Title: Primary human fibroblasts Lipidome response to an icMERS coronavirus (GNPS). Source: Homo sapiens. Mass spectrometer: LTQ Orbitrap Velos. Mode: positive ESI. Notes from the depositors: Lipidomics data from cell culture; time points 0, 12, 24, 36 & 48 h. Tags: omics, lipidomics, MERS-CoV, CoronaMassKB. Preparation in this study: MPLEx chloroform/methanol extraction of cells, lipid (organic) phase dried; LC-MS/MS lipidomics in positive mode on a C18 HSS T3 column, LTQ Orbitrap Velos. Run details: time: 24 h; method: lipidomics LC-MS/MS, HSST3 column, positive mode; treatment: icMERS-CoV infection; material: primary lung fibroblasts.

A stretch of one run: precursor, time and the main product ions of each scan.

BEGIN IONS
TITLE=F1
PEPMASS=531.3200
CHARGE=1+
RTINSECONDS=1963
513.5289 4
476.2420 2
475.3195 100
419.2199 8
END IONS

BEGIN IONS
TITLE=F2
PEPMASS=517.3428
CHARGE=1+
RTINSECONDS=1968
499.4058 12
474.4230 3
462.0149 5
461.2845 100
443.3430 14
405.2715 6
387.2496 4
END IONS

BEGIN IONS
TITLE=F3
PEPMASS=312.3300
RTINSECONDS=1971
312.3618 32
312.3264 100
312.2543 1
312.2203 1
312.2065 1
312.1721 1
311.3156 14
END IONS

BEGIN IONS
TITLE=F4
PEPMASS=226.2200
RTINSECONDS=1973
209.1377 31
208.1626 72
198.0357 4
193.1445 7
192.1872 2
184.1602 6
173.1722 3
169.1069 4
168.1787 6
166.1008 100
164.1386 2
154.1620 4
151.1753 2
150.1849 38
141.9403 5
141.1540 23
126.1663 3
123.1546 3
121.9863 8
121.0800 5
114.0647 5
86.1142 43
END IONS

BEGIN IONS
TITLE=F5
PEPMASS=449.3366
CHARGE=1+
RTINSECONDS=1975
433.2801 2
432.4441 11
431.4118 100
421.4829 6
417.4042 3
414.4314 2
413.4128 8
407.4422 3
403.4828 5
393.2668 4
391.4118 11
389.4149 23
377.2817 4
376.4317 7
361.2013 2
323.3294 3
295.2103 3
233.2375 2
229.2346 4
197.1747 3
191.0955 2
137.1485 4
END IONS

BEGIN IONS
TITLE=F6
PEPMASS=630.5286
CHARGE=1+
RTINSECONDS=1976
615.5674 2
612.5724 2
518.4998 100
476.4672 10
475.4323 7
363.3533 3
END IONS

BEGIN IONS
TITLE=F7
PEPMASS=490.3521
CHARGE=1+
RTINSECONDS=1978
473.3665 100
472.5229 21
471.9115 6
455.3176 21
434.3529 8
432.5290 2
431.3625 3
430.3961 4
429.4443 3
427.4441 2
416.3705 3
406.3910 5
371.2953 2
329.2317 11
324.3774 6
305.1204 2
273.1551 16
151.1263 4
END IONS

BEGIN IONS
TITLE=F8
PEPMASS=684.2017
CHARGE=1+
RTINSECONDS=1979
429.0891 6
418.9956 10
400.9845 12
359.0286 100
355.0698 31
341.0177 50
324.9862 5
299.0618 20
285.0096 40
281.0504 11
256.2354 5
255.2316 38
239.0947 23
228.2035 5
227.2006 36
225.0428 39
223.0636 7
221.0841 35
170.1176 4
167.0554 14
149.0448 47
133.0859 15
END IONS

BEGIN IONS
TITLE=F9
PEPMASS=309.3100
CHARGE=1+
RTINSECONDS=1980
291.3141 100
277.3030 8
273.3229 21
267.2775 6
253.2673 8
251.2607 11
247.2747 6
233.2220 5
208.8767 5
207.2075 9
206.1747 4
205.1083 3
197.1948 4
191.1917 4
179.2166 7
167.1710 5
155.1236 3
149.1490 4
139.1509 4
137.1712 9
123.1313 12
85.0664 3
END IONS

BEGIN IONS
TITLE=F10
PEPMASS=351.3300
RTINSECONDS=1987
333.3456 100
321.3197 21
315.3876 11
305.2968 16
295.2484 6
281.2250 7
267.3040 13
253.2433 6
249.2581 8
239.2195 7
235.2290 5
225.2309 7
221.1887 5
211.1570 6
207.1825 9
197.1568 4
193.2495 4
183.1828 5
165.1948 8
151.0696 5
137.1096 4
123.0438 6
END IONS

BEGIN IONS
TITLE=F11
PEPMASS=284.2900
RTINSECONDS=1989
267.2896 66
266.2639 100
256.2856 8
252.2350 9
250.2534 8
249.1999 6
242.2209 41
239.2177 13
238.1726 11
226.1454 6
225.0236 6
224.1391 84
223.0566 14
213.0957 4
200.1252 5
152.0458 6
145.0945 4
140.1495 7
137.1819 5
135.1488 6
134.0590 5
100.1287 5
END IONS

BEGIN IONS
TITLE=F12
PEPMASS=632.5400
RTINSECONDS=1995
617.6627 4
614.6122 4
521.1212 5
520.4633 100
519.5013 55
518.5137 7
503.5161 2
478.4756 9
477.5846 14
476.4520 6
365.3217 2
364.4125 3
END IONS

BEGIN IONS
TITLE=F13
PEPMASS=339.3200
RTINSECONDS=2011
322.2382 4
321.3250 100
307.2756 8
293.2687 4
283.3290 10
279.1748 9
267.2791 3
265.2660 6
251.2805 4
237.3016 3
227.2424 4
213.1338 4
209.1052 2
195.1120 3
181.2013 2
177.1392 2
171.2022 3
157.0190 3
153.1978 3
151.1556 3
123.0916 3
111.1159 3
END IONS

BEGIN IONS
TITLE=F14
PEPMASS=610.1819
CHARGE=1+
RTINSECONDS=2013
489.0559 2
418.9958 8
415.0370 10
400.9853 10
355.0703 100
344.9769 5
299.0621 22
285.0099 28
281.0515 11
266.9990 3
239.0950 17
225.0430 3
221.0844 25
167.0557 5
149.0451 16
END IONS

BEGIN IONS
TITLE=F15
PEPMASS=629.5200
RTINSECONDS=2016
611.5820 4
599.6331 3
573.5251 2
556.5555 3
543.5829 21
518.4849 17
517.4959 100
500.5055 2
487.4798 7
476.4759 5
475.5132 8
461.4397 4
431.4451 20
364.3491 4
END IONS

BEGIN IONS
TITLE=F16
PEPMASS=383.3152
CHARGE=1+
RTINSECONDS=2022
366.3147 10
365.3752 67
364.3943 11
355.4359 16
354.3816 10
347.2840 9
327.3566 7
324.3774 9
323.2584 35
285.2684 7
271.3374 8
267.2559 100
249.2346 15
165.2168 8
151.1286 8
137.0915 7
125.1643 7
123.0740 16
111.0931 10
109.0153 11
97.0488 15
95.0462 13
END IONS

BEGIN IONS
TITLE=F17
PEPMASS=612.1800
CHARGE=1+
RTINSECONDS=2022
420.9922 8
417.0347 12
402.9828 13
357.0680 100
356.0710 37
355.0705 58
301.0596 16
300.0624 7
299.0622 19
287.0068 18
286.0111 8
285.0099 26
283.0486 9
281.0516 10
241.0923 7
240.0958 5
239.0951 15
223.0809 11
222.0851 6
221.0847 27
167.0558 5
149.0451 22
END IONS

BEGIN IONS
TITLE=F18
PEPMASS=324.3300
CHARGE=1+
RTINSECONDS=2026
307.3489 100
289.3296 54
282.3081 27
268.3215 6
264.2814 3
254.2415 6
247.2917 2
240.2305 6
226.2701 8
170.1737 4
149.1703 4
135.1505 2
128.1022 3
109.0959 4
END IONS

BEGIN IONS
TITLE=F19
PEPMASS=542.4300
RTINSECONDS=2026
542.4308 38
499.3177 3
368.3445 6
367.3402 4
366.3383 2
342.3275 96
341.3246 100
340.3217 54
302.2962 3
301.2939 4
300.2912 3
285.2699 10
284.2668 15
283.2638 10
125.1240 3
124.1203 23
123.1170 46
103.0948 2
102.0916 6
END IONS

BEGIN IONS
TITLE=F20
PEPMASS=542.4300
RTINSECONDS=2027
525.3638 15
524.3745 12
507.4444 7
499.5240 3
495.3734 2
483.3822 2
482.4805 3
456.9619 2
423.4584 5
368.4314 2
367.3983 2
343.3129 2
342.3523 82
341.3920 100
340.3904 54
285.3111 3
END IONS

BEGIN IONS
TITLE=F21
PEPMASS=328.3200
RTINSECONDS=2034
311.2649 7
310.2689 18
298.2981 100
292.2477 3
286.2766 2
282.3038 4
280.2729 5
272.2816 2
270.2399 4
267.2987 4
253.0245 4
END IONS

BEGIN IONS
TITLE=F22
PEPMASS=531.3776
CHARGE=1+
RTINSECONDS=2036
514.4385 10
513.4216 36
499.4386 3
496.4920 2
495.4232 3
489.5809 5
488.8849 3
476.4344 3
475.2759 100
473.4243 7
471.3640 5
459.3695 3
457.3805 3
455.4546 3
451.2777 2
446.2860 4
419.3244 7
418.4120 3
415.4041 3
399.3525 2
385.4230 3
END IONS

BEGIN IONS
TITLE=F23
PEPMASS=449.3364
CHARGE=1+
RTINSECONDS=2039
433.2175 5
432.3411 10
431.3947 100
417.4942 3
413.4832 7
407.3633 2
405.3429 3
393.2998 5
391.3582 8
389.4193 26
387.2981 3
375.4227 3
364.1307 2
349.3770 4
347.3454 3
323.2886 3
319.2788 3
249.2285 2
207.1917 3
165.1371 4
151.1553 3
123.1558 4
END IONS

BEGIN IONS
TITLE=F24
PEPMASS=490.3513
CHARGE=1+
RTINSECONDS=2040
473.3504 100
472.4908 25
455.3234 16
454.3447 3
434.4028 2
432.3944 3
431.4517 4
378.3100 4
329.1876 15
151.1122 8
END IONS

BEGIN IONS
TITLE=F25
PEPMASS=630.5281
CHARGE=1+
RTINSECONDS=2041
616.5833 2
613.4995 3
559.6680 2
545.5206 2
520.4688 3
519.4949 100
518.4872 32
477.4907 10
476.4910 11
364.4153 2
END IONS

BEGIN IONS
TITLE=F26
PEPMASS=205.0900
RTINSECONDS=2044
188.0704 5
187.2175 100
177.1687 15
164.0800 8
163.1264 16
149.1554 36
147.0475 9
144.1062 10
134.9702 35
121.1547 5
95.1241 13
88.0765 3
END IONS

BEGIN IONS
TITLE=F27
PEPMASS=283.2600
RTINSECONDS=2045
266.2971 28
265.2080 100
247.2158 25
241.2842 6
237.2061 8
225.1646 11
223.1861 16
221.1942 5
219.2498 8
213.1762 5
199.2103 4
197.2102 6
185.1149 6
181.1671 4
177.0877 15
169.0900 4
167.0786 6
149.1888 5
133.0661 9
123.0793 10
97.0606 6
95.0924 6
END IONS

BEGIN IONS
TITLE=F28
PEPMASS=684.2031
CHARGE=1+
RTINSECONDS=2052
552.6093 5
475.0037 5
429.0891 35
418.9946 8
415.0351 3
400.9848 9
359.0288 100
355.0701 62
341.0178 50
324.9849 2
299.0620 17
295.1013 2
285.0097 19
281.0513 11
239.0949 20
225.0429 31
223.0631 6
221.0844 32
167.0555 9
149.0450 26
133.0859 4
END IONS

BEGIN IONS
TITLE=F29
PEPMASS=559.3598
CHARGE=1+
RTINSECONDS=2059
542.4222 28
541.4148 46
531.4831 6
527.6097 5
525.4150 4
524.4100 5
513.4282 4
504.5165 3
503.3769 100
502.4681 11
501.5045 9
499.3665 8
475.1945 4
474.4768 7
471.3364 5
447.3928 7
446.4742 5
433.5150 3
429.3091 4
427.2344 7
409.2434 3
402.2924 3
END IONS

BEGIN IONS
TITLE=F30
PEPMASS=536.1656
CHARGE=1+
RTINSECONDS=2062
503.1079 3
415.0366 46
359.0287 16
355.0695 2
344.9764 22
341.0181 8
326.9654 5
299.0619 100
281.0512 60
239.0947 7
225.0431 4
223.0635 10
221.0843 11
167.0555 15
149.0449 49
147.0656 3
END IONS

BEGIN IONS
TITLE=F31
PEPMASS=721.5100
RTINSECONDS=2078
615.2483 5
598.2948 5
573.4090 6
369.1404 5
242.1226 6
211.0904 6
185.0770 12
184.0733 100
169.1398 6
166.8476 5
END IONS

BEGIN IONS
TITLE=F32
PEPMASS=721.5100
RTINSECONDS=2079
704.5306 43
703.6467 66
702.9441 31
689.6479 16
686.6726 20
685.7515 21
663.1550 27
661.6471 43
660.8390 15
647.4691 20
645.7468 22
636.4399 17
623.6599 20
617.6478 18
609.6198 22
606.6862 30
571.4807 100
549.4990 19
478.4933 17
449.3877 15
423.3121 38
184.1441 17
END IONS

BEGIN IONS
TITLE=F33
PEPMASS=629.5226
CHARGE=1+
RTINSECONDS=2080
629.5220 100
614.4978 2
557.4764 1
543.4614 8
517.3974 37
500.4073 1
487.3995 3
475.3992 7
461.3347 3
431.3367 19
364.2823 1
363.2741 2
END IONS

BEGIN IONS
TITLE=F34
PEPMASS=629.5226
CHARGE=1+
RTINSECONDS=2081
599.5467 2
543.5090 15
518.1325 4
517.4285 100
487.4347 8
475.4447 5
461.3748 5
431.3943 20
364.3102 3
END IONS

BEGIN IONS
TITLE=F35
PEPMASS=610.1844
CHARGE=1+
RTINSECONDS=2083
489.0556 2
418.9956 8
415.0367 10
400.9850 10
355.0702 100
344.9764 5
299.0619 22
285.0098 28
281.0514 12
266.9989 3
239.0949 16
225.0430 2
221.0844 24
167.0555 4
149.0450 16
END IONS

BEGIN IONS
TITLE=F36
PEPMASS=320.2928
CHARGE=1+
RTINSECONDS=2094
303.3114 44
302.3635 100
301.3404 10
292.2799 6
285.2539 9
284.2907 12
270.3166 6
264.0629 21
261.2556 11
238.1954 8
235.2704 21
222.2637 6
220.1554 8
211.1407 16
208.2204 7
181.0098 8
180.1915 8
152.1619 7
149.0613 6
136.8954 7
136.1108 6
123.0961 13
END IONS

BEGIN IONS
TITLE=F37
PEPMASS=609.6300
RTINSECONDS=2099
591.3633 3
553.3064 10
535.2977 3
489.0560 3
418.9960 6
415.0364 12
400.9849 7
355.0702 100
344.9756 3
299.0624 15
285.0098 15
281.0515 11
239.0950 12
221.0845 22
167.0563 3
149.0450 11
END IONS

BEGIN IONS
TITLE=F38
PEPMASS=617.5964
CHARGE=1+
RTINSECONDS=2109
600.4667 54
599.5209 66
582.5432 6
581.5307 13
571.7524 7
569.5883 7
559.5269 13
557.3515 14
541.4383 7
532.3534 11
505.4172 7
504.4443 8
497.3521 7
487.4711 8
445.2832 8
405.2910 6
320.3423 46
283.3161 9
256.2071 14
255.2608 100
227.1564 82
203.0298 6
END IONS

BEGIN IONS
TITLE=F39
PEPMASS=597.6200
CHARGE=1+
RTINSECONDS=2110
580.5599 24
579.4807 77
537.3660 4
505.3972 21
489.3777 21
487.4241 14
475.4064 6
383.3771 5
341.1248 7
300.3014 53
299.2913 100
298.3068 55
255.2259 2
251.1310 6
201.1770 4
END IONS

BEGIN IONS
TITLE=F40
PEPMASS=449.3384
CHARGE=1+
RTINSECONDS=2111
433.2198 5
432.3603 7
431.4529 100
417.3830 5
414.2700 3
405.4970 3
403.4892 4
391.4031 10
389.3565 11
375.4369 2
365.4074 3
361.3190 4
333.3235 3
321.3188 4
305.2689 3
291.3120 2
267.2353 3
193.2371 2
179.1954 2
177.2202 3
165.1117 2
123.1228 5
END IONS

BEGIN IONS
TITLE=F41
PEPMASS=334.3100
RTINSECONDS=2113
317.3091 57
316.3805 100
315.7028 13
303.9707 6
299.2642 21
292.2304 12
290.2025 6
276.3459 7
267.1356 14
257.1483 6
232.2823 9
225.0870 9
208.2318 7
181.1810 7
171.2041 10
166.1843 6
157.1209 6
155.1650 10
131.0906 6
125.1077 9
123.1044 6
97.1223 17
END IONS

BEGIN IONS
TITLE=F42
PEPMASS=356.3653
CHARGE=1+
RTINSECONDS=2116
347.2168 2
339.2841 46
338.4182 100
325.7591 3
320.6672 2
313.2622 5
312.3536 5
311.3431 4
309.2684 2
299.2950 2
297.2300 4
296.3087 13
286.2715 4
283.2853 2
271.1469 3
269.0109 8
268.1708 12
266.8842 11
209.1755 2
178.2299 2
104.0650 7
END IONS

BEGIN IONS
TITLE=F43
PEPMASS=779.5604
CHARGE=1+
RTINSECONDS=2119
771.2485 21
762.6255 43
761.6708 100
747.5823 38
725.5594 15
721.7430 27
719.6720 44
717.5151 19
716.7402 28
706.5206 17
705.7207 31
703.7090 14
698.8792 21
692.4734 18
679.5176 17
647.6533 17
635.4954 20
603.4422 14
594.7811 14
591.4970 18
519.2885 14
355.3415 14
END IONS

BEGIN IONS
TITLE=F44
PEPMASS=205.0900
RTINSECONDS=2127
187.1262 100
169.1730 23
157.1080 8
145.0988 21
123.1581 22
115.1004 4
97.1285 14
END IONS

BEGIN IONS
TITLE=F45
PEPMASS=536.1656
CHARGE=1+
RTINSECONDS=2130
503.1080 3
415.0370 46
359.0291 17
355.0708 3
344.9767 20
341.0183 7
326.9655 4
299.0621 100
281.0515 58
239.0950 7
225.0432 3
223.0636 10
221.0844 10
167.0556 15
149.0451 49
147.0658 2
END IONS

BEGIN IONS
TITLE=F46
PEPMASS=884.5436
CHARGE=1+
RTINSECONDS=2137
797.5065 9
704.7556 2
697.7919 2
677.7704 3
537.4559 2
332.4049 2
283.2634 89
265.7377 2
255.2319 4
227.2006 60
209.0867 2
184.0737 10
171.1380 100
133.0524 2
125.1230 2
103.8919 3
END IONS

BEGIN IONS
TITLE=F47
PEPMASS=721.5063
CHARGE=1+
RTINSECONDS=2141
711.1417 21
709.6604 66
704.6133 45
703.6940 100
702.9874 31
677.6694 44
665.4791 35
663.6613 80
662.7540 26
661.6017 44
647.5437 18
623.7096 30
606.8242 38
591.4580 24
571.4440 24
563.9755 22
547.5233 18
533.5818 21
528.6639 29
387.2708 19
353.2641 78
184.0909 25
END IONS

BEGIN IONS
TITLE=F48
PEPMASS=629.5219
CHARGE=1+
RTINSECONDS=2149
629.5225 100
614.4991 2
557.4797 1
556.4710 1
543.4618 8
517.3976 35
500.4063 1
487.3996 2
475.3994 8
461.3354 3
431.3371 18
363.2744 2
140.1073 1
END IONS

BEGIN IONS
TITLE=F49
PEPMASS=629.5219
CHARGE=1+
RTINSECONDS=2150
612.6122 4
611.5802 3
543.5504 16
518.4284 3
517.4716 100
487.4726 6
475.4650 5
461.4346 5
431.3749 19
364.3296 4
END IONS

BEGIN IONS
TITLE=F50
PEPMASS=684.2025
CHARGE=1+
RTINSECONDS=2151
552.6038 3
429.0876 6
418.9949 8
400.9855 12
359.0287 100
355.0699 29
342.9977 4
341.0178 49
324.9871 7
299.0618 25
285.0096 40
281.0511 10
268.9767 2
266.9983 4
239.0950 20
227.0226 2
225.0429 38
223.0637 5
221.0842 35
167.0555 14
149.0449 43
133.0864 2
END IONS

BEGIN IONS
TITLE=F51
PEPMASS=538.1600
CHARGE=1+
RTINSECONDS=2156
417.0349 77
416.0376 12
415.0346 11
361.0261 22
359.0292 8
346.9741 31
345.9758 7
344.9751 11
343.0154 9
301.0590 100
300.0624 40
299.0618 89
283.0486 55
282.0515 22
281.0513 48
223.0650 10
221.0841 11
167.0554 24
151.0416 20
150.0441 9
149.0449 76
104.1070 9
END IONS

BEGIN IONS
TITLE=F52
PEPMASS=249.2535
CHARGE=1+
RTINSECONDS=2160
231.1274 11
203.0674 3
132.0686 100
118.1085 23
END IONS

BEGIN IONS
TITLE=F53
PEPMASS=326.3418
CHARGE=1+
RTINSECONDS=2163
326.3403 100
309.2519 16
308.3422 27
307.7369 4
297.2952 2
291.3502 2
284.3459 7
282.2499 8
281.3510 4
280.2887 2
279.1851 2
270.2855 15
267.2408 6
266.2881 8
254.1406 7
251.0030 12
239.0972 2
223.1822 2
215.1657 3
209.2437 2
186.1179 3
183.1150 4
END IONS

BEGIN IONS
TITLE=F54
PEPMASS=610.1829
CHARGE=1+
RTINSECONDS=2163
489.0559 2
418.9952 8
415.0365 9
400.9849 10
355.0700 100
344.9767 5
299.0619 21
285.0097 29
281.0512 12
266.9987 3
239.0948 16
225.0429 3
221.0843 24
167.0555 5
149.0449 15
END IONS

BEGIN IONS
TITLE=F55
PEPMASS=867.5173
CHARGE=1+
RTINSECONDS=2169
850.6769 19
849.6466 80
833.9417 9
832.6040 6
831.7771 7
824.1564 8
823.0173 7
807.6541 24
782.7003 66
781.7622 10
774.5211 6
769.6990 14
739.3942 7
713.7463 8
695.6433 34
682.7418 12
505.3897 7
483.3652 12
385.2840 100
293.2643 9
283.3451 8
265.2854 6
END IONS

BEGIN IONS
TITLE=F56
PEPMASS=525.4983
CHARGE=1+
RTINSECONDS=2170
509.0172 39
508.4151 28
507.4281 100
489.5633 7
481.4867 5
479.7085 5
469.3532 13
467.4373 18
466.4300 8
465.3824 23
451.4276 9
441.2163 5
437.3636 5
399.2522 4
393.2431 5
353.2670 5
337.3693 4
297.1499 5
255.1509 8
253.1184 5
227.1755 4
195.2202 5
END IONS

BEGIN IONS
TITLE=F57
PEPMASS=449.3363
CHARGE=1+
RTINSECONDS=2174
433.2389 7
432.4802 10
431.3886 100
419.4611 29
417.4985 5
413.4490 4
405.4456 4
403.4024 6
393.2537 6
391.2557 10
389.3379 15
375.3977 3
365.2424 5
362.3383 3
361.3590 3
345.3174 3
337.2801 6
307.3141 3
293.3548 3
281.2585 3
165.1448 4
123.0439 4
END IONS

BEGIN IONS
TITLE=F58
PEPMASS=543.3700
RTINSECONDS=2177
534.6500 9
526.4764 80
525.5269 100
524.5258 12
508.4439 42
507.2036 13
499.5024 18
498.6062 7
497.5501 13
496.4374 11
487.3712 42
485.3157 15
483.3636 31
469.5486 12
467.3201 11
458.4286 12
457.4571 10
455.4111 18
413.3652 12
411.3709 10
385.0750 10
337.2220 10
END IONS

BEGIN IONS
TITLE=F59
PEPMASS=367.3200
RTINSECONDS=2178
350.1879 10
349.3199 100
339.3295 7
331.3333 30
321.3499 6
311.3123 7
309.2843 8
307.2624 6
297.3580 5
293.2292 5
283.2653 5
271.3103 4
269.2864 4
255.2827 5
205.2035 5
191.1629 11
177.1816 5
167.2052 4
163.1967 5
137.0939 5
125.1463 4
123.0550 8
END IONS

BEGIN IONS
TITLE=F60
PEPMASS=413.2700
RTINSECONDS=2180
396.3141 21
395.3266 100
394.4159 13
385.3463 7
377.2894 10
371.3260 6
367.3712 8
357.2513 45
355.2927 16
353.3392 16
341.0551 7
329.4001 8
325.0388 15
313.3163 14
301.1364 41
287.3077 9
273.3434 8
269.2818 24
255.2751 17
245.2376 13
215.1801 6
167.1590 8
END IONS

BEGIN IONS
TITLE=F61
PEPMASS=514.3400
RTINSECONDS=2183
514.3447 100
458.2820 39
402.2194 16
326.1884 2
252.1138 1
END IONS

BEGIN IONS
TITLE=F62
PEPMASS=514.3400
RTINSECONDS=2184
497.4723 7
496.4887 3
458.3922 100
402.2827 16
END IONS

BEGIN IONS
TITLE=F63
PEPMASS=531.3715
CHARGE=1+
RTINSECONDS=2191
514.3843 12
513.4821 100
512.4449 25
499.5511 11
495.3535 13
489.4711 9
488.4812 7
487.3719 10
486.4654 18
485.3609 7
475.3790 27
474.6825 9
472.7491 5
471.4427 22
457.4543 21
455.3622 5
443.4006 7
411.2882 7
409.3306 5
387.3050 5
383.1801 5
221.1127 12
END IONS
